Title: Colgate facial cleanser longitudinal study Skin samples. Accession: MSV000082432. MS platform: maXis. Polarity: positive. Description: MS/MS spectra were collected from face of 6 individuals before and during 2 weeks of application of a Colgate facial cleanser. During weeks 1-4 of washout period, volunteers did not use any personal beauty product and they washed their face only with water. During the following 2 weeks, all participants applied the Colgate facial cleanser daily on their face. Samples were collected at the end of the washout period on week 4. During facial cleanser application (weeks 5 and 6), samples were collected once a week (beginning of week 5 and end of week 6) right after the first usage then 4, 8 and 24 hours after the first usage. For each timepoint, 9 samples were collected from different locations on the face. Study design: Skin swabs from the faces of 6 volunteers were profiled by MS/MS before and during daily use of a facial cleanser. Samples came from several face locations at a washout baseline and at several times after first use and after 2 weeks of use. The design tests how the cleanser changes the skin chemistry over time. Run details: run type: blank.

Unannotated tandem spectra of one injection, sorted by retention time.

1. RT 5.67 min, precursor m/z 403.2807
STRONG	403.2810
WEAK	401.2860,401.2239,386.2962,385.2787,383.2257,235.0972,163.0782,109.0969,109.0610

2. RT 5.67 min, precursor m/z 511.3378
STRONG	511.3427
WEAK	509.3167,403.0815,395.2482,261.1446,250.0652,223.1750,187.1265,179.1463,156.1368

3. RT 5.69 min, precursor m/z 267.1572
STRONG	267.1545,189.0849
WEAK	251.2448,249.1841,249.1075,179.1016,133.0992,95.0861

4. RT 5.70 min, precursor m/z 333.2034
STRONG	333.2009,331.2921,149.0603
WEAK	331.1862,321.6561,315.2361,297.1725,219.2056,193.1569,161.1040

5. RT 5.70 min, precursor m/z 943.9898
STRONG	943.9940
WEAK	737.3242,617.2653,545.3333,481.3058,469.3328,366.2043,301.1937,293.1739,169.1047

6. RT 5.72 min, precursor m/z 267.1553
STRONG	267.1564,250.2250,250.1465,209.1142,183.0967,153.0944
WEAK	251.2122,245.0154,213.1859,193.1586

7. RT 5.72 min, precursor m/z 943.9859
STRONG	943.9873,942.4032,941.5486,695.4495,571.3082,475.1441,411.2745,391.2421,211.0712,167.1440

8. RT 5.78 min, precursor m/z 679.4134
STRONG	679.4176,677.3660,337.1062
WEAK	640.4535,491.3060,477.3057,435.2636,366.1320,365.1365,153.0931

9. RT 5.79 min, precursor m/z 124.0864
STRONG	124.0840,124.0361,123.1203,123.0442

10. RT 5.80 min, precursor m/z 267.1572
STRONG	267.1533,265.2628,127.1107,121.1046,86.0624
WEAK	249.2215,209.0844,163.1449,119.0802,107.0839

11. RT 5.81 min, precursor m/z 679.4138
STRONG	679.4157,677.4055
WEAK	677.3364,676.4528,621.4502,492.3188,365.1330,337.0974,217.1605,95.0843

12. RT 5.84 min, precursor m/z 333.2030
STRONG	331.1981,331.1588,315.1326,275.1350,255.2217,243.0047,237.2165,149.0600,125.0567,123.1152

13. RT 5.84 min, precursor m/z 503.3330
STRONG	503.3383,501.3159,501.2846,387.2520,343.1895,327.1408,295.1523,233.0749,197.0806,119.0901

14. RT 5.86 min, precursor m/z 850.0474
STRONG	850.0468,809.0092,808.0056
WEAK	675.9830,655.9666,543.9973,543.9525,461.9861,391.9291,359.2208

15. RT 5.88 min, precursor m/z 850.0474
STRONG	850.0500,809.0117,808.0055,675.9960
WEAK	847.4401,676.0391,655.9760,543.9752,433.2508,245.1395

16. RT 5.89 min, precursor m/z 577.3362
STRONG	577.3356,575.3590,575.3233,513.3900,477.3521,342.0741,217.1903,211.1428,139.0723,111.0836

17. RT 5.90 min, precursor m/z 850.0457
STRONG	850.0547,808.9979,808.0091,543.9553,299.9263
WEAK	848.5019,676.0018,675.9675,431.9460,236.9568

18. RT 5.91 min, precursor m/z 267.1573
STRONG	267.1560
WEAK	250.1518,231.1385,223.0363,215.1779,185.1131,174.0954,162.1275,109.0990,99.0480

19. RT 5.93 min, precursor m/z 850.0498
STRONG	850.0439,809.0027,808.0058,675.9843
WEAK	848.5317,848.4668,695.9942,655.9659,543.9578,171.1190

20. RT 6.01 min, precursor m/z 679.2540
STRONG	365.1391,338.1093,337.1036
WEAK	677.4003,643.4095,351.1522,339.1088,318.1789,249.1507,189.1272

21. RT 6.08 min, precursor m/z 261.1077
STRONG	261.1107,203.1083,202.9298,171.0187,125.0784
WEAK	245.2310,99.0035

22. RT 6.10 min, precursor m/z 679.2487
STRONG	366.1417,365.1332,337.1049
WEAK	338.1089,335.2177

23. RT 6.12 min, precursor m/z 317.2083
STRONG	317.2056,149.0542
WEAK	315.2410,299.1095,222.9835,168.1510,150.0596,126.0985,109.0646,99.9854

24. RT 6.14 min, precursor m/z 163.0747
STRONG	163.0735,105.0319
WEAK	106.0460

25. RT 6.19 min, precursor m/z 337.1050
STRONG	337.1008,321.2430,277.2115
WEAK	335.2091,317.2076,295.2823,291.2015,279.2280,271.0816,155.1071

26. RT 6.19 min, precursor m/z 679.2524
STRONG	366.1385,365.1339,337.0988
WEAK	677.4201,367.1367,338.1043

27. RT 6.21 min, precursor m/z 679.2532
STRONG	366.1334,365.1317,337.1032
WEAK	367.1384,338.1054

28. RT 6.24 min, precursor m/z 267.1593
STRONG	267.1557,249.1552,242.0660
WEAK	265.0970,233.1273,227.1899,217.0977,207.1819,190.1307,99.0389

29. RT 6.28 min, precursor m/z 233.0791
STRONG	233.0769
WEAK	169.1183,107.9274

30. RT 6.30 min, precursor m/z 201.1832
STRONG	201.1818
WEAK	183.1019,153.0215,115.0734,111.0775,103.0748,101.0250,89.0579

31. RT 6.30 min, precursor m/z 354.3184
STRONG	354.3180,332.3036,331.3125,320.1608,314.1869,313.2922,247.0246,236.1675,191.0568,175.0689

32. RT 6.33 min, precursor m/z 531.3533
STRONG	531.3557,529.3584,514.3522,513.3479,371.2447,369.2222,343.2443,320.1927,295.1940,259.1730

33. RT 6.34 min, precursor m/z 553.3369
STRONG	553.3399,551.3260
WEAK	351.2074,313.2685,287.1568,271.1286,237.1169,184.1154,179.1201,133.9649

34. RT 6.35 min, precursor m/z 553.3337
STRONG	553.3273,150.0574
WEAK	551.3706,409.2164,316.2119,277.1362,239.1074,227.2182,141.0935,107.0918

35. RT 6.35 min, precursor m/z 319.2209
STRONG	317.2219,317.2042,278.0863,228.0596,225.1106,208.1704,163.1480,151.0939,143.1107

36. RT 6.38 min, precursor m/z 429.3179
STRONG	427.3485,427.3008,427.1401,413.2684,412.1541,371.1623,317.1974,247.0882,195.1537,195.0968

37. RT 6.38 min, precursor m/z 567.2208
STRONG	565.3730,445.1920,409.2607,392.2858,347.1053,338.2627,337.1078,276.1197,250.1816,173.0888

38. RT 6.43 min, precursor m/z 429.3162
STRONG	427.3952,411.2941,325.3360,324.3198,170.0591,119.0818
WEAK	393.3618,324.2202,291.1525,125.0952

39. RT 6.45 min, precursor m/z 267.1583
STRONG	264.0445,249.1772,233.1453,231.1001,207.1014,181.0664,173.1342,151.1496,138.1346,125.1342

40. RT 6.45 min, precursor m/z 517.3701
STRONG	517.3752,515.3580,514.3478,499.3716,423.3107,399.2278,371.2750,245.1333,229.1408,195.1023

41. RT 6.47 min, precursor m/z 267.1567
STRONG	267.1534,96.0905
WEAK	265.2534,249.2344,238.8984,227.1982,222.2093,221.2305,165.0944,163.1516

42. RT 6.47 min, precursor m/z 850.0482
STRONG	808.9797,808.0004
WEAK	850.0454,848.5298,848.4014,499.2945,359.9504,345.2184,245.9428,238.1266

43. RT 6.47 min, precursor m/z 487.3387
STRONG	487.3351,485.3342,485.3056,257.1792,217.1456,191.1720,177.1631,147.1146,137.0610,95.0828

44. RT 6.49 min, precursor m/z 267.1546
STRONG	249.1449,179.1034,163.1473,124.0525

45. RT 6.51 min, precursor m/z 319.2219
STRONG	317.1982,311.0474,291.0913,283.2594,278.2106,239.1213,231.1669,189.1547,141.0806

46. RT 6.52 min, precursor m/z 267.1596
STRONG	251.1898,249.1532,249.1315,233.2246,189.9825,189.8494,188.1426

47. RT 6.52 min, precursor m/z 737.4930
STRONG	735.4531,715.0604,519.2970,495.2547,433.1562,409.2388,385.2506,194.0926,165.0880,124.1188

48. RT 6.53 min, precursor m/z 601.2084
STRONG	601.2064,381.0973
WEAK	599.3153,415.2518,385.2310,334.2007,251.1413,233.0822,179.0686,95.0483

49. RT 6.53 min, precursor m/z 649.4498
STRONG	649.4451,337.1091
WEAK	647.4263,647.3673,647.3455,646.3499,337.1947,283.1406,238.1750,151.1134

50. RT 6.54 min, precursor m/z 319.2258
STRONG	319.2220
WEAK	285.2391,263.1320,186.0573,109.1004

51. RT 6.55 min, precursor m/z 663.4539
STRONG	661.4169,646.4293,504.2261,369.2159,337.1127,310.2192,231.1506,191.1108,181.1368,135.0751

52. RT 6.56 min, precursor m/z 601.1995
STRONG	599.3516,583.4236,479.1763,415.2712,381.0934,365.2540,288.2022,234.0901,233.0839,183.2042

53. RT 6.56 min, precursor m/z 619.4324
STRONG	619.4373
WEAK	617.3822,337.0951,321.2292,319.2056,309.1242,265.9367,231.0289,230.9265,227.1368

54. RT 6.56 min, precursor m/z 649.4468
STRONG	649.4564,647.4152,646.3546,430.2377,365.1523,364.2138,337.2108,337.1069,299.2038,199.1455

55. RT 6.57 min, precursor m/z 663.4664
STRONG	663.4727
WEAK	661.4476,661.4136,365.1470,355.2717,331.1725,225.1724,214.1063,189.1015,184.0822

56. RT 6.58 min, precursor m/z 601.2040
STRONG	601.2101,381.0955,233.0767
WEAK	599.3964,479.1593,465.3500,382.0988,363.2630,191.0997,114.1364

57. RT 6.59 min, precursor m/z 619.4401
STRONG	619.4449
WEAK	617.4038,617.3444,540.0074,477.9977,393.9747,391.9604,321.2421,230.1393,170.0997

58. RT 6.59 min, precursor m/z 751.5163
STRONG	751.5269,749.4520
WEAK	593.3340,487.3004,459.2988,439.2366,423.2514,419.2394,297.0753,205.1169

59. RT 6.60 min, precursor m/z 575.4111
STRONG	573.3363,572.3937,424.3218,388.3215,365.1227,351.2493,339.1323,337.1227,319.2233,253.1355

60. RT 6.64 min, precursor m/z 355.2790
STRONG	355.2799
WEAK	339.2137,332.3067,331.2986,276.1823,229.1927,226.1320,137.0904,123.0825,93.0680

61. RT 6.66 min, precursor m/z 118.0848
STRONG	118.0863
WEAK	118.2521,118.2020,118.1105

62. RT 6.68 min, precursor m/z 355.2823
STRONG	331.3049,313.2887,299.2639,295.2733,283.1219,279.1959,204.0346,193.1194,147.0990,101.0439

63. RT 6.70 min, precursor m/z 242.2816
STRONG	242.2802
WEAK	225.1130,219.2157,205.1829,189.1071,181.0343,141.0974,111.0806

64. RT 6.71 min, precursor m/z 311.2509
STRONG	311.2536,293.2413,293.1386,289.2253,253.1492,139.0662,97.0978
WEAK	255.1142,211.1737,201.1615

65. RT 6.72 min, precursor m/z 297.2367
STRONG	281.2847,279.2227,263.2420,257.2404,237.2290,237.2040,185.1514,177.1675,137.1258,95.0799

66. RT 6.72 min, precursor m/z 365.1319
STRONG	365.1290
WEAK	363.2525,363.2130,347.3430,309.1264,303.1177,285.9459,247.0909,235.1113,230.1464

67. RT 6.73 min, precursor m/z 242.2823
STRONG	242.2804
WEAK	223.2209,205.1924,185.1078,97.0720

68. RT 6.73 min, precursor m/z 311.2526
STRONG	309.2604,309.1941,309.1543,272.2423,209.0751,197.1459,181.0803,153.0853,147.1288,116.1066

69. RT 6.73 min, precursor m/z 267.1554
STRONG	249.1548,246.0356,228.0594,213.1264,209.1080,203.1096,175.1162,169.1608,167.1405,111.1118

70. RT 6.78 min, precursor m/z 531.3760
STRONG	531.3796,187.1409
WEAK	529.3640,529.3234,470.3295,469.3287,452.3281,233.1871,193.1548,159.0761

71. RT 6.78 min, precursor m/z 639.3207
STRONG	637.4051,623.4296,453.3515,436.3451,435.3454,338.0980,337.0972,325.2173,325.1860,137.1263

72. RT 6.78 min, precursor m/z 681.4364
STRONG	681.4327
WEAK	679.4820,679.4285,679.3901,493.3421,493.3221,365.1372,309.2113,227.1236,201.1653

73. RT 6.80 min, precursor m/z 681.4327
STRONG	681.4249,365.1627
WEAK	679.5273,679.4632,679.3481,678.4500,678.4228,493.3182,365.1239,222.1561

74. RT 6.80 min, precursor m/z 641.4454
STRONG	641.4377,639.4136,623.4751,623.4276,453.3350,353.2549,325.2154,271.1872,210.0963,95.0848

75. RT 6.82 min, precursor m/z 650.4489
STRONG	648.4371,647.5231,338.1188,337.1270,337.0953,322.1646,223.0925,184.0775,184.0598,111.1084

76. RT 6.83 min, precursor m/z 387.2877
STRONG	387.2872
WEAK	385.2568,366.2961,341.1786,327.2214,309.2377,259.1904,236.2580,223.0623,185.1323

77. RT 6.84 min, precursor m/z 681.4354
STRONG	681.4380
WEAK	679.5115,679.4412,679.4072,679.3458,493.3340,476.3297,365.1417,337.0666,213.0898

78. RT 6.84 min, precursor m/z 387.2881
STRONG	387.2888,385.2982
WEAK	385.1909,367.3102,351.3254,309.2607,187.0387,175.1449,129.0961,95.0891

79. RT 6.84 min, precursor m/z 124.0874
STRONG	124.0878,124.0341
WEAK	124.3467

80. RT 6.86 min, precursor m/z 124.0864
STRONG	115.9576,105.0834

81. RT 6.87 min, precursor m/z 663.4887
STRONG	660.4553,643.4772,473.3361,421.3337,408.1877,339.1978,263.0824,217.1744,184.0873,163.1178

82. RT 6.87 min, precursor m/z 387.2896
STRONG	385.3146,385.2622,369.2898,323.2097,297.1176,283.8537,257.2041,181.0938,145.1022,118.0983

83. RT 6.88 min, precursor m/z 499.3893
STRONG	497.3883,497.2719,423.2762,325.2463,253.2063,191.1021,190.0443,166.0699,125.1096,95.0460

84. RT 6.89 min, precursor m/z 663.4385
STRONG	661.4344,660.3835,409.2756,355.2277,311.2616,307.1423,251.1859,209.1252,162.0546,93.0812

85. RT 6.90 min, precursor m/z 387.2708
STRONG	387.2664,385.3683,385.2716,368.2540,348.2833,301.0803,296.1432,287.1272,243.1342,123.0510

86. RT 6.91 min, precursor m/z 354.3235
STRONG	332.3134,331.3037,313.3122,313.2878,263.2401,245.2083,230.1259,195.0760,174.9977,145.0813

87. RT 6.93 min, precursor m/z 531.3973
STRONG	529.3484,469.3335,451.3053,139.0139
WEAK	419.2862,279.2366,255.2359,219.1351,189.1656,119.0856

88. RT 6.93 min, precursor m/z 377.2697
STRONG	375.2502,375.1817,335.2659,244.1704,225.1501,195.1200,167.1044,149.1286,109.0344,97.0245

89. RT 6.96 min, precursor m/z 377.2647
STRONG	377.2701
WEAK	375.2100,220.1075,196.1317,195.1245,123.0459,99.0757,95.0835,89.0648,85.0600

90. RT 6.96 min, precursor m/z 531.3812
STRONG	531.3877,529.3685,529.3309,469.3606,375.2223,348.2247,280.1172,259.1640,259.1344,235.1503

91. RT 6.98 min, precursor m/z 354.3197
STRONG	352.3334,333.2935,332.2977,331.3029,314.2906,313.2816,277.1389,253.2907,230.1321,77.0459

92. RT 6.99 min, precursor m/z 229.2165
STRONG	229.2127,117.0855,103.0779,89.0595,85.1004
WEAK	125.1314,125.0996

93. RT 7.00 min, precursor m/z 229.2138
STRONG	229.2116,103.0676,89.0559
WEAK	209.1940,202.2104,178.1606,165.1509,133.1032,128.1038,103.0839

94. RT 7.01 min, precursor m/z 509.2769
STRONG	509.2731
WEAK	507.3199,506.3503,506.3223,454.2445,259.1843,255.1224,226.1076,143.0999,125.0549

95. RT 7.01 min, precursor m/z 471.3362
STRONG	469.3216,469.1980,453.3338,391.3520,317.2170,282.1960,233.1513,159.1141,147.0865,123.1211

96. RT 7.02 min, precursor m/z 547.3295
STRONG	545.3607,509.2564,488.3448,488.2785,487.2867,431.2292,375.1669,319.0977,263.0539
WEAK	264.0600

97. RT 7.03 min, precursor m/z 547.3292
STRONG	545.4113,545.3439,509.2748,488.2970,487.2932,431.2292,376.1700,375.1704,319.1066,263.0482

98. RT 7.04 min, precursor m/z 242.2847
STRONG	223.2007,205.1795,171.1378,149.1300,121.1089,85.1050

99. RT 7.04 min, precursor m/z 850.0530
STRONG	850.0468,847.4865,809.0339,808.0027,563.9705,365.1612,365.1129,247.1886
WEAK	351.2092,271.1166

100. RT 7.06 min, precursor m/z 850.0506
STRONG	848.5125,847.5204,808.9976,808.0557,807.9942
WEAK	747.4899,543.9600,429.9555,273.1337,205.1203
